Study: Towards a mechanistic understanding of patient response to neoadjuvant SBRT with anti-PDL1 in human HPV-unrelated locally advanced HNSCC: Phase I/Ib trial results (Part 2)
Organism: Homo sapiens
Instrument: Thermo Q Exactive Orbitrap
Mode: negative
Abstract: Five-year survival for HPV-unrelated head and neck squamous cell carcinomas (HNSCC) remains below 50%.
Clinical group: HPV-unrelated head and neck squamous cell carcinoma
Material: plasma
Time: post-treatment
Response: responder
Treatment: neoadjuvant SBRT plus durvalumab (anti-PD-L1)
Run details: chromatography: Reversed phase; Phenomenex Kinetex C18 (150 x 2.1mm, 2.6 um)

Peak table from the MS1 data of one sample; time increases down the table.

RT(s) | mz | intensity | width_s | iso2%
107 | 230.832 | 1.4e5 | 2 | -
107 | 277.129 | 1.3e5 | 2 | -
107 | 71.047 | 1.3e5 | 1 | -
107 | 325.166 | 6.2e4 | 2 | -
107 | 316.101 | 5.2e4 | 2 | -
107 | 123.901 | 4.1e4 | 2 | -
107 | 549.186 | 1.4e5 | 2 | -
107 | 196.842 | 1.4e5 | 2 | -
107 | 231.417 | 1.3e5 | 2 | -
107 | 276.054 | 1.2e5 | 1 | -
107 | 464.301 | 1.1e5 | 1 | -
107 | 350.023 | 1.1e5 | 2 | -
107 | 443.156 | 1.1e5 | 1 | -
107 | 501.211 | 7.8e4 | 2 | -
107 | 754.487 | 6.8e4 | 2 | -
107 | 300.100 | 6.5e4 | 6 | -
107 | 567.317 | 6.1e4 | 2 | -
107 | 141.091 | 5.4e4 | 3 | -
107 | 114.933 | 5.3e4 | 17 | -
107 | 160.841 | 4.5e4 | 4 | -
107 | 134.864 | 3.7e4 | 2 | -
107 | 122.023 | 2.9e4 | 8 | -
107 | 160.938 | 2.6e4 | 8 | -
108 | 365.939 | 1.9e5 | 2 | -
108 | 275.131 | 1.8e5 | 2 | -
108 | 401.916 | 1.4e5 | 4 | -
108 | 629.249 | 1.1e5 | 1 | -
108 | 363.060 | 1.0e5 | 4 | -
108 | 179.070 | 8.0e4 | 1 | -
108 | 175.079 | 8.0e4 | 5 | -
108 | 353.032 | 6.2e4 | 4 | -
108 | 302.073 | 6.1e4 | 2 | -
108 | 301.041 | 5.3e4 | 2 | -
108 | 132.867 | 5.1e4 | 6 | -
108 | 162.838 | 3.6e4 | 4 | -
108 | 91.002 | 3.1e4 | 4 | -
108 | 146.922 | 2.8e4 | 3 | -
108 | 357.977 | 2.7e4 | 2 | -
108 | 269.139 | 2.5e4 | 2 | -
108 | 398.849 | 2.1e4 | 9 | -
108 | 342.000 | 1.9e4 | 4 | -
108 | 193.086 | 1.8e4 | 3 | -
108 | 151.050 | 1.3e4 | 11 | -
108 | 357.192 | 1.2e4 | 2 | -
108 | 142.050 | 9.7e3 | 5 | -
109 | 345.050 | 1.8e5 | 7 | -
109 | 399.919 | 1.3e5 | 4 | -
109 | 185.081 | 1.1e5 | 2 | -
109 | 443.123 | 1.1e5 | 3 | -
109 | 144.922 | 9.4e4 | 10 | -
109 | 397.205 | 8.2e4 | 2 | -
109 | 164.926 | 7.0e4 | 4 | -
109 | 300.044 | 5.8e4 | 4 | -
109 | 255.233 | 5.6e4 | 13 | -
109 | 377.021 | 5.0e4 | 2 | -
109 | 102.955 | 4.2e4 | 7 | -
109 | 203.092 | 3.9e4 | 4 | -
109 | 225.113 | 3.7e4 | 4 | -
109 | 93.000 | 3.5e4 | 6 | -
109 | 315.145 | 3.4e4 | 3 | -
109 | 171.946 | 3.4e4 | 5 | -
109 | 140.985 | 3.3e4 | 7 | -
109 | 343.140 | 3.3e4 | 2 | -
109 | 141.016 | 3.2e4 | 4 | -
109 | 169.086 | 3.2e4 | 4 | -
109 | 168.102 | 3.2e4 | 4 | -
109 | 287.150 | 3.1e4 | 2 | -
109 | 193.926 | 3.0e4 | 2 | -
109 | 236.979 | 2.8e4 | 2 | -
109 | 71.012 | 2.7e4 | 5 | -
109 | 297.134 | 2.6e4 | 2 | -
109 | 256.155 | 2.6e4 | 2 | -
109 | 427.145 | 2.3e4 | 2 | -
109 | 76.968 | 2.1e4 | 4 | -
109 | 204.943 | 2.1e4 | 2 | -
109 | 402.917 | 2.0e4 | 3 | -
109 | 99.007 | 2.0e4 | 5 | -
109 | 127.050 | 1.9e4 | 12 | -
109 | 154.061 | 1.9e4 | 6 | -
109 | 165.055 | 1.7e4 | 6 | -
109 | 261.026 | 1.7e4 | 4 | -
109 | 433.095 | 1.6e4 | 2 | -
109 | 329.110 | 1.5e4 | 4 | -
109 | 852.846 | 1.5e4 | 4 | -
109 | 163.951 | 1.4e4 | 3 | -
109 | 156.066 | 1.3e4 | 6 | -
109 | 209.118 | 1.3e4 | 5 | -
109 | 511.110 | 1.2e4 | 2 | -
109 | 195.810 | 1.8e5 | 3 | -
109 | 115.075 | 1.6e5 | 8 | -
109 | 343.213 | 1.3e5 | 4 | -
109 | 321.155 | 1.3e5 | 2 | -
109 | 221.067 | 1.2e5 | 6 | -
109 | 199.804 | 1.0e5 | 4 | -
109 | 153.867 | 9.9e4 | 5 | -
109 | 146.024 | 7.7e4 | 5 | -
109 | 581.245 | 5.5e4 | 2 | -
109 | 155.865 | 5.4e4 | 4 | -
109 | 165.091 | 3.4e4 | 2 | -
109 | 397.127 | 2.7e4 | 2 | -
109 | 201.801 | 2.5e4 | 4 | -
109 | 131.070 | 2.2e4 | 6 | -
109 | 166.923 | 2.0e4 | 4 | -
109 | 317.197 | 1.9e4 | 2 | -
109 | 128.958 | 1.8e4 | 4 | -
109 | 94.979 | 1.6e4 | 7 | -
109 | 88.003 | 1.5e4 | 7 | -
109 | 110.043 | 1.5e4 | 15 | -
110 | 395.148 | 8.0e4 | 2 | -
110 | 303.145 | 7.8e4 | 2 | -
110 | 317.160 | 5.6e4 | 2 | -
110 | 135.044 | 5.1e4 | 4 | -
110 | 183.138 | 4.9e4 | 2 | -
110 | 422.167 | 4.8e4 | 2 | -
110 | 403.912 | 4.6e4 | 4 | -
110 | 459.097 | 4.1e4 | 2 | -
110 | 741.332 | 3.3e4 | 2 | -
110 | 237.113 | 3.1e4 | 3 | -
110 | 125.096 | 3.0e4 | 2 | -
110 | 449.140 | 2.9e4 | 2 | -
110 | 297.065 | 2.9e4 | 4 | -
110 | 181.086 | 2.6e4 | 2 | -
110 | 972.940 | 2.6e4 | 2 | -
110 | 882.534 | 2.5e4 | 2 | -
110 | 265.093 | 2.4e4 | 5 | -
110 | 189.112 | 2.3e4 | 4 | -
110 | 85.028 | 1.9e4 | 5 | -
110 | 267.124 | 1.6e4 | 2 | -
110 | 217.144 | 1.6e4 | 3 | -
110 | 564.330 | 1.9e5 | 7 | 9
110 | 240.081 | 1.7e5 | 5 | -
110 | 199.133 | 1.0e5 | 5 | -
110 | 195.102 | 8.1e4 | 2 | -
110 | 590.346 | 6.7e4 | 6 | -
110 | 443.141 | 3.4e4 | 5 | -
110 | 578.346 | 3.2e4 | 6 | -
110 | 211.133 | 2.3e4 | 6 | -
110 | 242.078 | 2.1e4 | 2 | -
110 | 295.155 | 2.1e4 | 2 | -
110 | 136.015 | 1.9e4 | 2 | -
110 | 104.952 | 1.6e4 | 6 | -
110 | 341.197 | 1.4e4 | 6 | -
110 | 125.899 | 1.2e4 | 6 | -
110 | 160.910 | 1.8e4 | 6 | -
110 | 604.362 | 1.1e4 | 7 | -
111 | 568.772 | 1.8e5 | 2 | -
111 | 425.158 | 1.6e5 | 2 | -
111 | 187.133 | 1.3e5 | 4 | -
111 | 457.169 | 1.1e5 | 2 | -
111 | 629.266 | 9.2e4 | 2 | -
111 | 507.223 | 8.8e4 | 2 | -
111 | 149.060 | 7.1e4 | 2 | -
111 | 151.039 | 4.7e4 | 4 | -
111 | 315.181 | 3.3e4 | 4 | -
111 | 253.108 | 3.0e4 | 2 | -
111 | 169.833 | 3.0e4 | 6 | -
111 | 135.894 | 3.0e4 | 8 | -
111 | 208.105 | 2.6e4 | 8 | -
111 | 155.107 | 2.5e4 | 3 | -
111 | 223.118 | 2.2e4 | 9 | -
111 | 160.105 | 2.0e4 | 7 | -
111 | 287.186 | 1.8e4 | 4 | -
111 | 251.113 | 1.7e4 | 4 | -
111 | 205.107 | 1.7e4 | 5 | -
111 | 227.201 | 1.5e4 | 3 | -
111 | 327.182 | 1.4e4 | 5 | -
111 | 132.899 | 1.4e4 | 6 | -
111 | 155.001 | 1.4e4 | 4 | -
111 | 102.018 | 1.2e4 | 3 | -
111 | 116.034 | 1.2e4 | 7 | -
111 | 253.093 | 1.1e4 | 2 | -
111 | 99.044 | 1.1e4 | 4 | -
111 | 290.197 | 1.9e5 | 2 | -
111 | 227.129 | 1.1e5 | 6 | -
111 | 272.187 | 5.4e4 | 2 | -
111 | 319.176 | 4.9e4 | 2 | -
111 | 347.244 | 1.5e4 | 2 | -
112 | 289.166 | 1.8e5 | 2 | -
112 | 554.346 | 1.4e5 | 4 | -
112 | 530.302 | 6.0e4 | 4 | 37
112 | 253.144 | 3.0e4 | 4 | -
112 | 608.318 | 2.6e4 | 4 | -
112 | 281.139 | 2.3e4 | 2 | -
112 | 301.166 | 1.7e4 | 6 | -
112 | 297.171 | 1.4e4 | 7 | -
112 | 405.268 | 1.4e4 | 8 | -
112 | 249.113 | 8.6e3 | 2 | -
112 | 213.149 | 3.2e4 | 6 | -
112 | 182.988 | 3.1e4 | 4 | -
112 | 636.349 | 1.7e4 | 4 | -
112 | 209.081 | 1.6e4 | 2 | -
113 | 241.144 | 1.9e5 | 5 | -
113 | 259.155 | 1.1e5 | 2 | -
113 | 517.229 | 8.8e4 | 2 | -
113 | 165.040 | 5.5e4 | 2 | -
113 | 373.187 | 3.9e4 | 3 | -
113 | 211.046 | 2.7e4 | 2 | -
113 | 144.044 | 2.0e5 | 2 | -
113 | 379.153 | 1.1e5 | 2 | -
113 | 197.118 | 8.2e4 | 2 | -
